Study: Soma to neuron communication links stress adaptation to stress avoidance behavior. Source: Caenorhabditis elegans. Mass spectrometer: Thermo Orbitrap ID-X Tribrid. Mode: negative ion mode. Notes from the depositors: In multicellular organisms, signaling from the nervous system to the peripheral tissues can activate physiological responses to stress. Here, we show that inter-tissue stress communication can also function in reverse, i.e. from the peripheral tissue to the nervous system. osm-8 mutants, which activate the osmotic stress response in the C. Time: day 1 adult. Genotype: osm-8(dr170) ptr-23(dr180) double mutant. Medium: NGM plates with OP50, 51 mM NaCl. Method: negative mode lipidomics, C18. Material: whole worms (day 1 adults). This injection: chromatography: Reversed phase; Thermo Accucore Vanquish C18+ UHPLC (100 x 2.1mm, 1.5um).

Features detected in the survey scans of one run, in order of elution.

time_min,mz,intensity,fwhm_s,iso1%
1.19,413.2175,1.6e5,12,-
1.19,493.2652,1.5e5,17,-
1.19,261.1141,1.5e5,8,-
1.19,303.1810,1.5e5,26,-
1.19,349.1865,1.4e5,15,-
1.19,433.2440,1.4e5,14,-
1.19,385.2227,1.4e5,14,-
1.19,251.1651,1.4e5,15,-
1.19,461.2755,1.4e5,14,-
1.19,385.1863,1.3e5,17,-
1.19,395.2433,1.3e5,9,-
1.19,371.1341,1.3e5,6,-
1.19,250.1528,1.2e5,12,-
1.19,417.2490,1.2e5,15,-
1.19,391.1605,1.2e5,17,-
1.19,417.2856,1.2e5,11,-
1.19,291.1447,1.2e5,23,-
1.19,447.0833,1.1e5,11,-
1.19,429.1761,1.1e5,23,-
1.19,374.1898,1.0e5,14,-
1.19,457.2068,1.0e5,24,-
1.19,471.2230,1.0e5,18,-
1.19,429.2489,9.9e4,17,-
1.19,533.2962,9.6e4,18,-
1.19,411.2384,9.3e4,20,-
1.19,447.1867,9.0e4,15,-
1.19,305.1240,9.0e4,9,-
1.19,369.1915,8.8e4,20,-
1.19,339.1809,8.3e4,20,-
1.19,403.2697,8.2e4,29,-
1.19,316.1482,7.9e4,20,-
1.19,549.2911,7.9e4,18,-
1.19,523.2755,7.9e4,21,-
1.19,397.2228,7.7e4,27,-
1.19,515.2852,7.6e4,9,-
1.19,505.2292,7.3e4,26,-
1.19,358.1949,7.1e4,24,-
1.19,300.1168,7.1e4,9,-
1.19,487.2909,7.1e4,17,-
1.19,501.3068,6.5e4,14,-
1.19,483.3322,6.5e4,27,-
1.21,407.1916,3.3e5,14,-
1.21,283.1186,2.7e5,17,-
1.21,291.0908,2.6e5,9,-
1.21,335.2225,2.2e5,14,-
1.21,451.0221,1.9e5,12,33
1.21,299.1862,1.9e5,29,-
1.21,299.0059,1.9e5,18,-
1.21,389.2176,1.8e5,14,-
1.21,431.1918,1.7e5,14,-
1.21,309.2069,1.6e5,26,-
1.21,377.2178,1.6e5,9,-
1.21,453.2338,1.6e5,14,-
1.21,325.2018,1.5e5,26,-
1.21,293.1794,1.4e5,6,-
1.21,363.1657,1.4e5,18,-
1.21,349.1500,1.3e5,17,-
1.21,319.1761,1.3e5,17,-
1.21,489.2338,1.3e5,15,-
1.21,253.1807,1.3e5,21,-
1.21,419.2645,1.2e5,14,-
1.21,313.2019,1.2e5,27,-
1.21,510.2836,1.2e5,9,-
1.21,277.1807,1.2e5,20,-
1.21,355.1395,1.1e5,26,-
1.21,289.1656,1.1e5,17,-
1.21,566.9971,1.1e5,18,-
1.21,641.0902,1.1e5,11,-
1.21,507.2446,1.1e5,15,-
1.21,307.1912,1.1e5,15,-
1.21,527.2704,1.0e5,14,-
1.21,511.0427,1.0e5,8,-
1.21,333.2281,1.0e5,9,-
1.21,315.2175,1.0e5,17,-
1.21,401.2539,9.9e4,15,-
1.21,547.3121,9.5e4,17,-
1.21,393.2126,9.4e4,17,-
1.21,519.2444,9.3e4,15,-
1.21,507.2811,8.7e4,21,-
1.21,543.2806,8.1e4,8,-
1.21,401.2904,7.9e4,32,-
1.21,393.1761,7.9e4,15,-
1.21,512.9864,7.7e4,9,-
1.21,272.1219,7.3e4,15,-
1.21,413.3267,7.3e4,14,-
1.21,551.2707,6.9e4,29,-
1.21,529.3016,6.0e4,14,-
1.21,280.2361,5.4e4,52,-
1.24,371.0471,3.6e5,11,-
1.24,447.0634,3.1e5,17,-
1.24,448.1739,2.7e5,12,-
1.24,403.1969,2.3e5,20,-
1.24,421.1549,2.0e5,12,-
1.24,309.1014,1.9e5,9,-
1.24,503.2491,1.2e5,21,-
1.24,431.1835,1.2e5,9,-
1.24,371.2799,1.2e5,15,-
1.24,297.2070,1.2e5,26,-
1.24,417.1761,1.1e5,40,-
1.24,451.2183,1.1e5,23,-
